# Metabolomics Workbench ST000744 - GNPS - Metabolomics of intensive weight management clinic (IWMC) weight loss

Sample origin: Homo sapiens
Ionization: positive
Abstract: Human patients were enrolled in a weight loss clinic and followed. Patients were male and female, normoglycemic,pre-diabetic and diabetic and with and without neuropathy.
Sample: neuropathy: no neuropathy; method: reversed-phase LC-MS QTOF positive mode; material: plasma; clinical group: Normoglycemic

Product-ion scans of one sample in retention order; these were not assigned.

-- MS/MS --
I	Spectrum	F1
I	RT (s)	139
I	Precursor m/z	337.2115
59.0629|999; 296.1970|98; 279.0936|54

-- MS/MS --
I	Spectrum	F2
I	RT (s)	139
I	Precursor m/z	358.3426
358.3463|999; 341.0937|947; 59.0631|592; 256.9651|165; 165.0714|60; 215.0277|59
323.2922|51; 317.1920|42; 152.0628|38

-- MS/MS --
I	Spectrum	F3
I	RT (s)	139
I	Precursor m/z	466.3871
431.3522|999; 449.3620|924; 413.3417|724; 466.3824|689; 403.3554|420; 332.1490|172
395.3315|152; 236.1481|100; 389.3413|99; 315.2638|92; 235.1478|91; 319.2648|90
305.2479|88; 331.1522|82; 207.1752|63; 209.1522|60; 367.3335|60; 238.1631|59
347.2983|58; 333.2731|57; 323.2611|56; 221.1305|55

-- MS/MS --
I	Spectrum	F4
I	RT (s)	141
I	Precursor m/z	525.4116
184.0733|999; 507.3657|820; 185.0760|349; 104.1081|259; 342.3095|94; 105.1108|76
124.9996|68; 523.7043|64; 86.0974|42

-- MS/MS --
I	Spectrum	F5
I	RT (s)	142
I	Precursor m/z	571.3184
571.3186|999; 511.3127|122; 553.4156|121; 518.4628|111; 281.2422|82; 553.4790|76
535.4442|75; 554.3535|51; 518.4077|49; 59.0621|41; 312.3000|38; 553.4549|38
511.3506|37; 437.3446|34; 526.3789|25; 223.0500|16; 554.4150|13; 536.3950|13
536.4277|13; 215.1268|12; 81.0676|10; 292.1960|9

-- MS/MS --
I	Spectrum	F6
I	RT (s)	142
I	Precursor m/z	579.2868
301.1404|999; 579.2910|309; 561.4832|70; 524.3759|43

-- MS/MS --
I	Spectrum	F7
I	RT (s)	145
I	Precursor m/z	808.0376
546.3525|999; 808.0340|327; 487.2794|190; 547.3536|62

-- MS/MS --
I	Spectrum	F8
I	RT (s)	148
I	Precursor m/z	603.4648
321.2103|999; 603.4653|972

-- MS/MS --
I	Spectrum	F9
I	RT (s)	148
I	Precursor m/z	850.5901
850.5896|999; 546.3537|430; 465.2353|105; 487.2801|84; 568.3325|60

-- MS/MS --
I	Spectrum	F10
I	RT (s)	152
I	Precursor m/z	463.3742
463.3741|999; 403.2143|494; 427.3590|128; 165.0943|35; 445.3764|32; 428.3127|27
399.3551|25

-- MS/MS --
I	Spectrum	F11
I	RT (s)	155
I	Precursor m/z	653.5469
637.3051|999; 581.2411|413; 653.5455|199; 525.1779|86

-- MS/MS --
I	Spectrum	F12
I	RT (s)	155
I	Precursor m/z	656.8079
639.3117|999; 637.3026|799; 583.2471|359; 656.8091|289; 581.2430|216; 640.3128|184
654.3314|120; 582.2440|82; 527.1849|81; 584.2487|55; 525.1865|49

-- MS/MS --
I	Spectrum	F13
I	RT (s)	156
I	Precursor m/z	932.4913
637.3058|999; 654.3320|528; 932.4837|144; 581.2386|124

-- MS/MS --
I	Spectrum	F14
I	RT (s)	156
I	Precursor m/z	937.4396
937.4393|999; 659.2864|932; 301.1406|360

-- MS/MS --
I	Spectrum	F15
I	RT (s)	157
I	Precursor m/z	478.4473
478.4439|999; 88.1133|596; 397.3478|112; 443.3629|89; 442.3719|88; 460.3986|75
371.0878|61; 461.2803|60; 418.1856|57; 461.3546|45; 461.3831|45; 443.3293|44
415.3575|43; 325.2512|38; 165.0892|36; 281.0552|35; 425.3298|29

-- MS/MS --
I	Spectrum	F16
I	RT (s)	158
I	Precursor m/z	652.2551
635.2863|999; 635.3127|567; 184.0687|215; 643.2902|156; 635.3643|120; 592.4882|83
579.2502|66; 592.4521|50

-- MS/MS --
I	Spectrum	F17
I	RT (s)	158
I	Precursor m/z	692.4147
675.3852|999; 692.4197|641; 563.2634|113; 119.0853|73; 545.2592|63; 541.3047|48

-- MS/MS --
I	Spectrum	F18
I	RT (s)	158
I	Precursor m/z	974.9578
637.3051|999; 974.9608|846; 659.2850|727; 654.3326|224; 638.3078|135; 581.2435|122
639.3164|62; 660.2918|54; 966.4418|48

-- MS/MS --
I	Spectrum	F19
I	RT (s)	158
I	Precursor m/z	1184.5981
531.2734|999; 1184.5975|588; 548.3007|116; 637.3059|104; 397.1998|62

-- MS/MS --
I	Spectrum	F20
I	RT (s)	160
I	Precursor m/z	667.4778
667.4813|999; 659.2887|375; 660.2845|89; 658.9684|86; 607.4110|70; 133.0877|29
650.3734|22; 89.0581|21; 607.1228|21; 607.2714|21; 177.1116|20

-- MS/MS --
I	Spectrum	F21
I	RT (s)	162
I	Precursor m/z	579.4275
301.1412|999; 579.4255|423; 561.4866|108; 570.9116|80

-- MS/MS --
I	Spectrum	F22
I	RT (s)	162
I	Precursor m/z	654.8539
637.3049|999; 638.3079|819; 581.2424|477; 582.2451|265; 525.1797|133; 526.1851|49
393.0843|42; 337.0236|42

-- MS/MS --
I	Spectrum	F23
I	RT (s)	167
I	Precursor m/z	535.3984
535.3963|999; 526.8890|196; 177.1119|27; 517.4694|26; 518.4324|23; 221.1396|22
89.0620|21; 133.0875|21; 499.4498|19; 319.1973|19; 503.3081|16; 397.2395|14
475.3216|14; 133.0791|14; 518.3776|13; 517.4493|11; 414.7577|10; 518.3535|10
517.4219|10; 476.3077|9; 265.1708|9; 406.2626|9

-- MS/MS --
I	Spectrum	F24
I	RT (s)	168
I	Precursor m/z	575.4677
575.4611|999; 557.4592|403; 280.1613|176; 279.1601|163; 149.0220|122; 539.4411|106
377.0942|73; 389.3391|64; 206.0860|57; 205.0876|56; 403.3545|49; 461.3685|46
433.1458|42; 447.3474|40; 521.4438|36; 321.0354|33; 445.3347|31; 515.3351|29
473.3689|27; 150.0250|25; 531.2784|24; 521.4209|22

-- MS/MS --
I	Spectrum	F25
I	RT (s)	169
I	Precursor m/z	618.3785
618.3720|999; 88.1122|250; 531.2798|73; 339.2446|29; 338.2394|18; 337.2386|18
340.2568|18; 558.3563|15; 382.1736|13; 616.4922|13; 119.0858|12

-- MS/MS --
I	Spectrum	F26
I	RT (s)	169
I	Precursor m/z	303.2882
285.1690|999; 59.0630|296; 220.9763|286; 138.9641|199; 286.2515|163; 107.0702|146
180.9832|130

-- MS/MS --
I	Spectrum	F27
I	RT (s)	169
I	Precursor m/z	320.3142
303.2895|999; 107.0716|722; 89.0604|244; 320.3136|233; 200.0522|82; 57.0739|70
303.1367|67

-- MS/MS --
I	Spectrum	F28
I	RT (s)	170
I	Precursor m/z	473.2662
473.2661|999; 59.0623|142; 456.2808|29; 413.2386|27; 306.1998|15; 295.2014|13
288.1819|13; 287.1740|13; 414.2708|12; 146.1080|9; 88.1111|9; 420.3791|8

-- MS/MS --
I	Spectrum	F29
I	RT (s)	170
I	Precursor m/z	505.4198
505.4249|999; 487.4119|263; 488.2806|165; 469.3918|131; 469.4149|81; 237.1775|50
451.3998|45; 488.2974|44; 119.0832|37; 371.3173|35; 251.2021|34; 470.3435|31
399.3217|29; 120.0899|24; 88.1129|24; 235.1686|22; 202.1413|21; 279.2303|18
145.0913|17; 223.1669|16; 488.2244|16; 432.1750|15

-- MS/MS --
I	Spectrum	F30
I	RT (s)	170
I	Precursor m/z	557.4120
540.2576|999; 548.9021|214; 159.0800|121; 484.1966|115; 539.4386|81; 160.0842|66
133.0862|64; 371.2250|54; 175.0164|46; 484.2215|41
